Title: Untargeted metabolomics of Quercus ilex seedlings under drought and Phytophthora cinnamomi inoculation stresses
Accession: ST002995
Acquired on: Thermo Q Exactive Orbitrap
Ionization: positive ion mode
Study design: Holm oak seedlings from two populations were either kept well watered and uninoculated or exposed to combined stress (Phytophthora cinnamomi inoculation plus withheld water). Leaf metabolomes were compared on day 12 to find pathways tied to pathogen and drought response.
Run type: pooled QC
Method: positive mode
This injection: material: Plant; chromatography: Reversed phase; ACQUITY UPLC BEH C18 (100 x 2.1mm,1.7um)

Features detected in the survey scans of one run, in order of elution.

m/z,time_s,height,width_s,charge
155.029,25,2.2e6,3,-
251.160,25,2.0e6,3,-
113.019,25,1.8e6,3,-
193.056,25,1.8e6,3,-
344.946,25,1.6e6,3,-
247.939,25,1.6e6,3,-
204.968,25,1.4e6,4,-
138.989,25,1.4e6,3,-
222.985,25,1.2e6,3,-
191.040,25,9.6e5,3,-
130.086,26,6.5e6,2,-
158.964,26,3.5e6,3,-
272.943,26,2.7e6,3,-
197.101,27,9.4e6,3,-
337.171,28,7.9e6,2,-
122.081,28,7.2e6,3,-
176.116,28,4.1e6,3,-
224.112,28,3.7e6,4,-
86.060,28,3.6e6,2,-
185.041,28,1.9e6,3,-
158.092,28,1.4e6,7,-
84.044,28,7.4e6,2,-
153.076,28,7.2e6,3,-
289.092,28,6.9e6,2,-
183.086,28,6.7e6,3,-
176.103,28,5.9e6,3,-
73.028,28,5.4e6,4,-
342.139,28,5.1e6,2,-
344.155,28,4.9e6,5,-
87.055,28,4.7e6,3,-
81.033,28,4.7e6,3,-
234.097,28,4.6e6,3,-
213.097,28,4.3e6,4,-
141.066,28,4.3e6,3,-
264.107,28,4.1e6,3,-
275.123,28,3.3e6,2,-
225.015,28,3.1e6,2,-
277.102,28,3.0e6,2,-
335.094,28,2.9e6,3,-
91.039,28,2.4e6,513,-
178.071,28,2.4e6,5,-
273.063,28,2.2e6,3,-
169.049,28,2.1e6,5,-
74.023,28,2.0e6,4,-
88.039,28,1.9e6,4,-
236.112,28,1.8e6,3,-
319.100,28,1.6e6,4,-
194.102,28,1.6e6,7,-
345.138,28,1.5e6,6,-
296.097,28,1.4e6,3,-
115.039,29,9.3e6,5,-
379.121,29,8.7e6,4,-
385.133,29,8.5e6,3,-
112.047,29,8.3e6,5,-
191.102,29,6.4e6,3,-
126.066,29,6.3e6,2,-
264.071,29,6.2e6,3,-
159.063,29,6.1e6,7,-
117.067,29,5.6e6,3,-
255.097,29,5.2e6,2,-
272.087,29,5.2e6,2,-
113.071,29,5.1e6,2,-
286.113,29,4.9e6,6,-
179.055,29,3.5e6,5,-
205.082,29,3.2e6,4,-
186.076,29,3.1e6,4,-
105.054,29,3.0e6,3,-
141.018,29,2.9e6,4,-
93.054,29,2.8e6,3,-
174.039,29,2.6e6,3,-
144.065,29,2.4e6,6,-
141.054,29,2.2e6,6,-
355.123,29,2.2e6,3,-
125.059,29,2.0e6,5,-
223.081,29,2.0e6,3,-
250.092,29,1.6e6,4,-
368.155,29,1.1e6,5,-
189.087,29,8.7e5,4,-
119.070,30,8.5e6,3,-
183.068,30,7.4e6,4,-
113.059,30,7.2e6,5,-
113.023,30,5.6e6,6,-
149.044,30,5.5e6,5,-
194.117,30,5.4e6,2,-
150.077,30,5.4e6,3,-
167.091,30,5.3e6,3,-
156.065,30,4.0e6,4,-
103.039,30,3.9e6,10,-
333.137,30,3.6e6,3,-
314.091,30,3.5e6,2,-
867.211,30,3.2e6,2,-
220.118,30,3.2e6,3,-
265.091,30,3.1e6,4,-
497.092,30,2.9e6,3,-
268.103,30,2.8e6,6,-
162.112,30,2.7e6,3,-
242.102,30,2.7e6,3,-
142.086,30,2.7e6,3,-
219.097,30,2.6e6,5,-
176.128,30,2.5e6,4,-
71.049,30,2.5e6,5,-
190.107,30,2.5e6,3,-
189.050,30,2.1e6,3,-
110.060,30,2.1e6,3,-
192.050,30,2.1e6,4,-
372.149,30,1.9e6,4,-
178.107,30,1.9e6,3,-
167.037,30,1.8e6,3,-
177.039,30,1.6e6,3,-
248.112,30,1.6e6,4,-
396.149,30,1.6e6,3,-
315.071,30,1.5e6,3,-
199.079,30,1.5e6,6,-
75.044,30,1.4e6,5,-
227.058,30,1.4e6,3,-
303.013,30,1.4e6,3,-
335.039,30,1.4e6,3,-
140.070,30,1.3e6,18,-
179.091,30,1.3e6,6,-
168.065,30,1.2e6,3,-
208.081,30,1.2e6,5,-
293.051,30,1.1e6,3,-
262.092,30,1.1e6,3,-
212.112,30,9.9e5,5,-
291.084,31,9.6e6,3,-
162.076,31,5.3e6,6,-
133.049,31,4.8e6,10,-
143.070,31,4.0e6,5,-
171.065,31,3.5e6,3,-
289.069,31,3.2e6,3,-
143.034,31,2.8e6,14,-
262.128,31,2.6e6,4,-
125.023,31,2.4e6,8,-
238.092,31,2.2e6,6,-
197.048,31,2.2e6,4,-
119.034,31,1.9e6,5,-
107.070,31,1.9e6,11,-
181.053,31,1.9e6,3,-
233.113,31,1.8e6,4,-
189.123,31,1.7e6,4,-
649.217,31,1.7e6,3,-
161.081,31,1.3e6,5,-
330.139,31,1.3e6,6,-
188.091,31,7.9e6,5,-
173.055,31,6.7e6,4,-
89.060,31,6.2e6,9,-
310.149,31,5.1e6,4,-
202.071,31,4.3e6,6,-
113.034,31,4.0e6,6,-
241.074,31,3.8e6,4,-
595.144,31,3.8e6,4,1
131.010,31,3.1e6,5,-
298.149,31,2.8e6,3,-
153.054,31,2.7e6,6,-
128.070,31,2.5e6,6,-
307.080,31,2.4e6,4,-
172.060,31,2.2e6,4,-
226.128,31,2.2e6,6,-
160.060,31,2.1e6,5,-
310.062,31,1.8e6,3,-
300.144,31,1.8e6,4,-
123.047,31,1.8e6,3,-
426.045,31,1.8e6,4,-
245.076,31,1.5e6,6,-
328.160,31,1.5e6,6,-
427.053,31,1.1e6,3,-
286.149,31,9.3e5,11,-
217.056,31,9.0e5,5,-
72.081,32,5.9e6,4,-
238.128,32,4.6e6,7,-
228.107,32,4.2e6,6,-
344.134,32,4.1e6,3,-
300.129,32,3.8e6,8,-
305.084,32,3.6e6,7,-
316.062,32,3.6e6,3,-
158.081,32,3.5e6,5,-
345.079,32,3.0e6,7,-
284.098,32,2.4e6,4,-
275.074,32,2.3e6,4,-
302.064,32,2.1e6,4,-
79.021,32,1.8e6,7,-
206.066,32,1.6e6,5,-
316.160,32,1.4e6,9,-
280.995,32,1.3e6,4,-
152.057,32,1.2e6,4,-
200.055,32,1.2e6,4,-
224.076,32,1.1e6,6,-
236.076,32,1.0e6,4,-
177.006,32,1.0e6,4,-
265.000,32,8.9e5,12,-
340.123,33,5.0e6,6,1
292.995,33,4.0e6,4,-
211.063,33,3.0e6,4,-
189.073,33,2.1e6,5,-
256.139,33,1.4e6,4,-
485.058,33,1.3e6,3,-
291.987,33,3.4e6,4,-
381.011,33,1.1e6,3,-
380.003,33,9.6e5,4,-
157.010,34,7.6e6,5,-
322.112,34,2.0e6,5,-
173.042,34,1.2e6,9,-
234.953,35,2.1e6,5,-
233.945,35,2.0e6,5,-
206.995,35,2.0e6,5,-
205.987,35,1.3e6,6,-
321.961,35,1.0e6,3,-
102.970,35,1.0e6,4,-
116.986,36,1.6e6,5,-
124.039,37,8.5e6,9,1
130.058,37,2.1e6,9,-
185.041,38,1.1e6,10,-
102.128,39,3.0e6,6,-
176.984,39,1.8e6,6,-
500.103,39,1.7e6,12,1
229.154,40,6.3e6,6,1
123.055,40,3.2e6,9,-
222.060,40,1.9e6,6,1
121.086,40,1.3e6,12,-
119.019,40,1.3e6,175,-
120.981,40,1.0e6,10,-
85.065,41,4.1e6,13,1
139.039,41,2.6e6,6,-
157.049,41,2.5e6,5,-
103.075,41,2.1e6,13,-
102.970,41,1.7e6,6,-
196.058,41,1.2e6,7,-
215.016,42,8.7e6,7,-
210.061,42,7.2e6,8,-
129.018,42,4.0e6,15,-
139.002,42,2.6e6,7,-
241.154,42,2.3e6,14,1
147.029,42,2.2e6,8,-
150.077,42,2.0e6,5,-
175.023,42,1.9e6,14,-
193.034,42,1.6e6,8,-
111.007,42,9.6e5,8,-
176.055,42,9.1e5,11,-
291.951,43,2.3e6,9,-
275.073,43,1.8e6,7,-
152.070,44,3.5e6,6,-
116.986,44,2.3e6,11,-
332.134,45,7.2e6,6,1
152.032,45,2.6e6,13,-
259.092,45,2.4e6,6,1
229.974,45,1.7e6,14,-
101.023,47,3.1e6,9,-
245.076,47,9.2e5,8,-
217.068,48,8.6e6,7,1
182.985,48,1.5e6,168,-
218.958,48,1.0e6,9,-
120.981,48,1.0e6,7,-
195.087,49,2.1e6,28,-
240.144,49,2.0e6,9,-
177.075,49,1.6e6,23,-
212.113,49,8.9e5,14,-
123.044,49,3.8e6,17,1
136.076,50,9.4e6,16,-
147.044,50,2.0e6,16,-
119.049,50,1.7e6,16,-
115.039,51,2.7e6,5,-
229.068,51,1.1e6,14,-
207.086,52,1.3e6,16,-
254.159,52,9.3e5,13,-
231.084,53,6.0e6,15,1
226.128,53,4.2e6,15,1
309.026,53,1.2e6,16,-
209.102,53,1.1e6,11,-
188.055,53,9.9e5,11,-
314.091,53,9.8e5,6,-
300.144,53,9.7e5,12,-
191.000,53,2.3e6,8,-
74.060,53,1.5e6,11,-
164.092,53,9.4e5,11,-
169.047,54,2.5e6,11,-
171.028,55,1.5e6,4,-
186.076,55,1.3e6,16,-
286.092,58,3.1e6,13,1
314.144,58,1.2e6,14,-
268.104,58,3.2e6,8,1
129.018,58,2.0e6,10,-
319.100,58,1.2e6,13,-
120.981,59,1.1e6,9,-
715.038,59,9.0e5,7,2
161.011,60,5.8e6,6,1
151.039,60,1.1e6,6,-
348.128,60,9.3e5,8,-
202.071,61,1.8e6,14,1
649.218,62,1.2e6,6,1
342.115,62,1.1e6,11,-
86.096,62,6.7e6,12,1
171.029,62,2.2e6,8,-
284.099,63,4.0e6,7,1
191.000,63,2.3e6,8,-
302.087,63,2.2e6,10,1
152.056,63,1.9e6,8,-
197.081,64,1.9e6,19,1
179.070,65,5.8e6,20,1
137.060,65,4.1e6,21,1
237.073,65,3.2e6,18,1
212.091,65,1.3e6,9,-
294.154,67,3.3e6,13,1
184.060,67,2.7e6,14,1
122.974,67,2.4e6,172,-
201.073,67,1.5e6,11,-
153.018,70,2.3e6,8,-
170.081,70,1.8e6,15,1
367.063,70,1.8e6,7,1
178.963,70,1.1e6,172,-
188.091,71,6.8e6,15,1
134.996,72,1.6e6,40,-
220.081,73,1.4e6,13,-
935.077,73,1.4e6,7,1
221.092,75,1.7e6,11,-
131.070,77,2.2e6,24,-
289.089,77,1.1e6,15,-
139.018,77,1.1e6,155,-
193.930,77,1.0e6,126,-
136.953,78,2.8e6,123,-
230.935,78,1.1e6,157,-
802.109,80,1.2e6,8,1
227.091,82,3.2e6,21,1
383.144,82,2.6e6,22,-
867.212,83,2.1e6,11,1
173.078,84,1.6e6,16,-
151.096,84,1.1e6,19,-
214.089,86,4.2e6,554,-
216.919,87,1.4e6,125,-
118.942,88,2.6e6,127,-
166.050,89,2.8e6,9,1
158.081,90,1.5e6,15,-
286.092,92,2.6e6,14,1
90.948,92,1.4e6,132,-
198.909,93,1.1e6,132,-
131.974,93,1.1e6,135,-
298.092,93,9.3e5,14,-
169.049,93,8.8e5,30,-
129.054,94,9.5e6,12,-
187.008,94,1.4e6,156,-
345.081,95,4.5e6,9,1
100.112,95,1.2e6,9,-
159.969,97,6.2e6,158,1
121.007,100,1.3e6,160,-
156.065,101,2.5e6,11,1
182.029,101,1.1e6,148,-
186.992,101,8.9e5,132,-
141.052,104,1.2e6,9,-
244.202,107,1.0e6,8,-
399.126,108,1.8e6,10,1
184.985,108,1.2e6,159,-
167.070,108,9.5e5,18,-
394.170,109,1.5e6,9,1
179.070,109,1.5e6,13,-
137.060,110,2.4e6,14,1
139.039,110,3.5e6,26,-
305.065,112,3.7e6,15,-
103.054,113,8.8e5,10,-
314.144,116,1.0e6,11,-
319.100,117,1.1e6,12,1
149.002,120,2.5e6,174,-
167.971,121,2.4e6,128,-
177.956,121,2.1e6,125,-
134.996,121,1.7e6,58,-
303.105,121,9.6e5,21,-
139.075,122,1.7e6,15,-
111.023,123,2.1e6,136,-
172.977,123,7.4e6,135,-
159.013,123,4.2e6,157,-
161.969,123,1.2e6,148,-
131.950,123,1.1e6,142,-
102.970,124,2.5e6,164,-
172.992,126,1.4e6,128,-
149.961,127,7.5e6,130,-
144.997,128,1.3e6,128,-
127.075,128,2.2e6,13,-
145.086,129,6.6e6,13,1
113.964,129,4.1e6,138,-
167.067,129,3.2e6,13,1
328.139,129,1.1e6,15,-
190.143,129,1.1e6,14,-
209.081,130,2.4e6,16,1
429.136,130,1.7e6,12,1
197.081,131,3.8e6,9,1
424.181,131,1.7e6,10,1
191.971,131,1.6e6,143,-
227.091,131,1.6e6,16,1
229.927,132,2.0e6,129,-
120.981,132,1.4e6,130,-
171.029,132,1.4e6,15,-
181.987,132,4.9e6,170,-
134.996,132,1.8e6,6,-
327.071,142,2.1e6,7,1
153.018,142,1.0e6,7,-
215.948,144,8.9e5,128,-
139.963,146,8.9e5,159,-
200.091,147,5.1e6,11,1
180.063,150,4.3e6,15,1
203.139,150,1.2e6,15,-
137.060,150,1.2e6,12,-
112.076,150,1.2e6,16,-
